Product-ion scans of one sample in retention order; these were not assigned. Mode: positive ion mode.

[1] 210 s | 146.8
84.9 161
86.9 183
100.9 123
101.8 238
102.9 366
103.9 251
104.8 634
105.8 515
117.9 180
118.9 999
126.0 151
127.9 280
128.9 750
147.0 262

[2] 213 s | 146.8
87.0 126
100.9 130
101.8 237
102.9 296
103.8 209
104.9 566
105.8 458
118.0 143
118.9 999
125.5 122
126.0 172
127.9 244
128.9 638
146.9 217

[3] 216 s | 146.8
84.8 155
86.9 121
100.9 113
101.9 294
102.8 374
103.9 220
104.8 727
105.9 480
117.9 173
118.9 999
126.0 186
128.0 185
129.0 647
146.9 257

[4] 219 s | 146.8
84.9 130
86.9 149
101.9 145
102.9 371
104.0 272
104.9 693
105.8 430
117.8 179
118.9 999
125.5 143
128.0 285
128.9 745
130.0 112
147.0 239

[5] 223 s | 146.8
84.9 127
86.9 105
100.9 151
101.9 246
102.9 338
103.9 225
104.9 585
105.8 450
117.9 156
118.8 999
125.8 282
127.9 256
129.0 618
146.9 255

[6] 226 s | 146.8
84.8 167
86.9 129
100.9 134
101.9 279
102.9 358
103.9 248
104.8 694
105.8 540
117.9 161
118.8 999
125.8 267
127.9 195
128.9 705
147.0 249

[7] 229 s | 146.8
84.9 145
87.0 132
100.8 116
101.9 239
102.9 347
103.8 256
104.8 589
105.9 474
117.9 181
118.9 999
125.9 134
127.9 226
129.0 642
147.0 233

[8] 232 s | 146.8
84.8 165
87.0 123
100.9 145
101.9 201
102.8 408
103.9 277
104.9 711
105.8 516
118.0 155
118.9 999
125.4 131
128.0 237
128.9 797
146.9 243

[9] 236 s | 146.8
84.8 123
86.9 133
101.9 216
102.9 352
103.9 237
104.9 679
105.9 479
118.0 158
118.9 999
125.4 195
127.9 258
128.9 648
134.4 122
146.9 221

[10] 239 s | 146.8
84.9 118
86.9 113
101.8 267
102.8 321
103.8 233
104.9 630
105.8 500
117.9 145
118.9 999
125.4 155
125.9 131
127.9 225
128.9 578
147.0 206

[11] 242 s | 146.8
84.7 155
86.9 122
100.9 125
101.9 235
102.9 372
103.9 206
105.0 620
105.8 659
117.9 153
118.9 999
125.7 300
128.0 166
128.8 583
147.0 231

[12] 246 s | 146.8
84.8 136
100.9 111
101.8 267
102.9 353
103.8 229
104.8 690
105.8 572
117.9 162
118.9 999
125.4 112
126.0 160
128.0 175
128.9 626
146.9 235

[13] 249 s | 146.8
84.9 148
87.0 124
100.0 109
101.9 232
102.9 349
103.8 263
104.8 649
105.8 614
117.9 167
118.9 999
125.4 153
128.0 167
128.9 595
147.0 220

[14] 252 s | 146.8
84.9 127
101.9 235
102.9 342
103.9 246
104.9 667
105.9 542
117.9 191
118.8 999
125.5 152
126.0 109
128.0 187
128.9 605
134.4 151
147.0 184

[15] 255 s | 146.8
84.8 118
100.8 107
101.9 210
102.9 355
103.8 223
104.8 651
105.8 545
117.9 122
118.8 999
125.8 361
128.0 140
128.9 534
135.0 102
147.0 199

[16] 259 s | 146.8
84.9 134
86.9 97
101.8 168
102.9 317
103.9 216
104.9 591
105.8 532
117.9 121
118.8 999
125.3 103
126.0 161
128.0 147
128.9 537
146.9 232

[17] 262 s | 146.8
84.8 133
87.0 109
100.9 110
101.8 151
102.9 273
103.9 210
104.9 623
105.8 492
117.9 140
118.9 999
125.9 141
127.9 166
128.8 558
146.9 233

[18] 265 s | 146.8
84.8 150
86.9 111
101.9 202
102.9 336
103.9 233
104.9 665
105.8 506
118.0 139
118.8 999
125.3 138
125.9 182
128.0 179
128.8 623
147.0 228

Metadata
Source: Hirudo medicinalis
Acquired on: LTQ FT
Material: P cell in ganglion
Method: targeted MS/MS
Title: Leech Ganglia small metabolites nanoDESI-MS/MS and Standards
Repository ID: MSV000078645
